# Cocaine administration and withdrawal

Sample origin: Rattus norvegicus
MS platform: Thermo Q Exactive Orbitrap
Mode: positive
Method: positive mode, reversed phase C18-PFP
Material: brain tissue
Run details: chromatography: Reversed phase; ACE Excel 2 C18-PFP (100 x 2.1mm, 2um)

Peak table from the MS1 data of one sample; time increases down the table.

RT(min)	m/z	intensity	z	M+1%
4.61	628.2	3.5e4	-	-
4.61	506.1	3.1e4	-	-
4.61	831.5	3.0e4	-	-
4.62	389.4	2.6e4	-	-
4.63	317.4	2.9e4	-	-
4.63	94.7	5.8e4	-	-
4.63	532.8	4.1e4	-	-
4.63	316.4	3.3e4	-	-
4.64	223.1	1.0e5	-	-
4.66	548.6	4.1e4	-	-
4.66	541.2	3.0e4	-	-
4.67	168.4	4.6e4	-	-
4.67	561.0	4.2e4	-	-
4.67	557.6	3.3e4	-	-
4.67	556.1	2.9e4	-	-
4.67	559.0	2.6e4	-	-
4.68	902.8	1.0e5	-	-
4.68	173.0	7.5e4	-	-
4.68	577.5	6.8e4	1	46
4.68	550.8	5.0e4	1	50
4.68	563.1	4.7e4	-	-
4.68	553.9	4.4e4	-	-
4.69	95.5	1.2e5	-	-
4.69	576.6	5.4e4	-	-
4.69	568.3	4.9e4	-	-
4.69	559.7	4.2e4	-	-
4.69	582.8	3.2e4	-	-
4.69	585.6	3.9e4	-	-
4.69	920.5	3.2e4	-	-
4.69	571.7	2.8e4	1	51
4.70	580.5	7.7e4	-	-
4.70	594.4	7.4e4	-	-
4.71	603.4	4.7e4	-	-
4.71	589.1	3.8e4	-	-
4.71	513.2	3.4e4	-	-
4.72	608.4	6.3e4	1	53
4.72	611.7	5.6e4	-	-
4.72	503.3	4.1e4	-	-
4.72	613.4	3.6e4	-	-
4.72	598.2	3.4e4	-	-
4.72	206.4	3.4e4	-	-
4.72	506.7	2.9e4	-	-
4.72	261.2	4.5e4	1	25
4.72	514.4	4.0e4	-	-
4.72	615.6	3.5e4	-	-
4.72	316.2	3.4e4	1	31
4.72	610.2	3.1e4	-	-
4.72	917.3	2.8e4	-	-
4.72	773.0	2.6e4	-	-
4.72	772.0	2.6e4	-	-
4.72	209.3	2.5e4	-	-
4.73	612.5	5.3e4	-	-
4.73	606.9	4.9e4	-	-
4.73	626.1	3.3e4	-	-
4.73	254.7	3.2e4	-	-
4.73	519.0	3.1e4	-	-
4.73	270.1	3.1e4	-	-
4.73	528.4	2.6e4	-	-
4.74	629.6	4.6e4	-	-
4.74	620.7	4.0e4	-	-
4.74	517.7	3.8e4	-	-
4.74	624.2	3.8e4	-	-
4.74	208.4	3.4e4	-	-
4.74	639.4	3.1e4	-	-
4.74	631.4	3.0e4	-	-
4.74	634.7	3.0e4	-	-
4.74	522.0	2.6e4	-	-
4.74	535.7	2.6e4	-	-
4.74	172.3	4.6e4	-	-
4.74	244.1	4.0e4	-	-
4.74	260.0	3.8e4	-	-
4.74	803.9	2.8e4	-	-
4.74	243.2	2.7e4	-	-
4.75	640.2	4.8e4	-	-
4.75	523.9	3.3e4	-	-
4.76	943.4	7.0e4	-	-
4.76	647.4	4.0e4	-	-
4.76	216.7	3.9e4	-	-
4.76	554.3	3.7e4	-	-
4.76	550.2	3.2e4	-	-
4.76	674.5	2.7e4	1	56
4.77	401.4	6.0e4	1	12
4.77	379.1	4.9e4	-	-
4.77	960.0	3.7e4	-	-
4.77	130.2	2.8e4	-	-
4.77	564.7	2.8e4	-	-
4.77	986.5	8.1e4	-	-
4.77	936.2	8.1e4	-	-
4.77	939.0	3.8e4	-	-
4.78	921.6	6.9e4	-	-
4.78	961.4	5.9e4	-	-
4.78	836.4	3.4e4	-	-
4.78	579.2	2.7e4	1	42
4.78	176.2	2.7e4	-	-
4.79	228.2	6.3e4	1	27
4.79	95.0	5.4e4	-	-
4.80	995.4	6.3e4	-	-
4.80	244.3	5.1e4	1	28
4.81	938.4	2.9e4	-	-
4.83	957.7	1.2e5	-	-
4.83	930.1	1.2e5	-	-
4.83	976.5	1.2e5	-	-
4.83	899.9	9.3e4	-	-
4.83	913.6	8.6e4	-	-
4.83	952.9	8.5e4	-	-
4.83	924.5	8.3e4	-	-
4.83	907.7	7.9e4	-	-
4.83	864.7	7.2e4	-	-
4.83	961.3	6.6e4	-	-
4.83	918.2	6.5e4	-	-
4.83	956.0	4.9e4	-	-
4.83	255.3	2.8e4	-	-
4.84	921.7	1.2e5	1	20
4.84	947.4	1.2e5	-	-
4.84	915.9	1.2e5	-	-
4.84	979.3	1.2e5	-	-
4.84	942.6	1.2e5	1	91
4.84	992.1	1.2e5	1	95
4.84	899.2	1.1e5	-	-
4.84	940.8	1.1e5	1	82
4.84	962.5	9.2e4	-	-
4.84	971.7	9.1e4	-	-
4.84	837.0	8.0e4	-	-
4.84	912.5	7.1e4	-	-
4.84	881.2	7.0e4	-	-
4.84	892.4	6.7e4	-	-
4.84	873.3	6.3e4	-	-
4.84	859.2	3.8e4	-	-
4.85	970.7	8.3e4	-	-
4.85	902.4	7.7e4	-	-
4.85	977.1	7.5e4	-	-
4.85	881.9	6.5e4	-	-
4.85	887.6	6.4e4	-	-
4.85	921.0	6.3e4	-	-
4.85	882.5	6.1e4	-	-
4.85	880.1	4.6e4	-	-
4.85	869.2	4.3e4	-	-
4.85	849.4	2.7e4	-	-
4.86	965.0	1.0e5	-	-
4.86	955.1	9.5e4	-	-
4.86	896.2	8.1e4	-	-
4.86	925.7	7.8e4	-	-
4.86	973.0	6.9e4	-	-
4.86	804.9	6.3e4	-	-
4.86	890.4	5.3e4	-	-
4.86	798.8	4.3e4	-	-
4.86	932.8	4.2e4	-	-
4.87	937.2	9.9e4	-	-
4.87	969.2	8.4e4	-	-
4.87	826.5	5.5e4	1	78
4.87	831.1	4.1e4	-	-
4.87	811.5	4.0e4	-	-
4.87	929.5	3.9e4	-	-
4.87	903.7	3.4e4	-	-
4.87	868.4	3.1e4	-	-
4.87	782.3	3.0e4	-	-
4.87	219.1	3.0e4	-	-
4.87	884.1	2.6e4	-	-
4.87	987.9	8.9e4	-	-
4.87	852.1	8.8e4	-	-
4.87	827.1	8.7e4	-	-
4.87	962.8	6.3e4	-	-
4.87	998.0	5.5e4	-	-
4.87	851.4	5.2e4	-	-
4.87	854.9	4.7e4	-	-
4.87	865.7	4.4e4	-	-
4.88	777.3	1.0e5	-	-
4.88	740.0	4.9e4	-	-
4.88	206.1	4.8e4	-	-
4.88	843.4	3.7e4	-	-
4.88	989.6	3.3e4	-	-
4.88	742.2	2.9e4	-	-
4.88	788.5	2.8e4	-	-
4.88	498.1	2.7e4	-	-
4.89	907.2	9.6e4	-	-
4.89	759.9	5.0e4	-	-
4.90	911.6	8.8e4	-	-
4.90	883.6	6.8e4	1	76
4.90	172.3	4.0e4	-	-
4.90	993.5	3.7e4	-	-
4.90	999.6	3.4e4	-	-
4.90	164.3	3.2e4	-	-
4.90	797.3	3.1e4	-	-
4.90	961.7	5.3e4	-	-
4.90	928.9	3.8e4	-	-
4.90	924.9	3.4e4	-	-
4.91	835.7	5.7e4	-	-
4.91	905.6	3.5e4	-	-
4.91	356.1	3.5e4	1	37
4.91	939.5	3.0e4	-	-
4.91	948.0	2.9e4	-	-
4.92	783.4	5.4e4	-	-
4.92	343.6	3.5e4	-	-
4.92	329.1	3.4e4	-	-
4.92	840.0	3.1e4	-	-
4.92	796.6	2.9e4	-	-
4.92	262.3	2.8e4	-	-
4.92	721.0	2.8e4	-	-
4.93	886.8	5.1e4	-	-
4.93	183.1	4.8e4	-	-
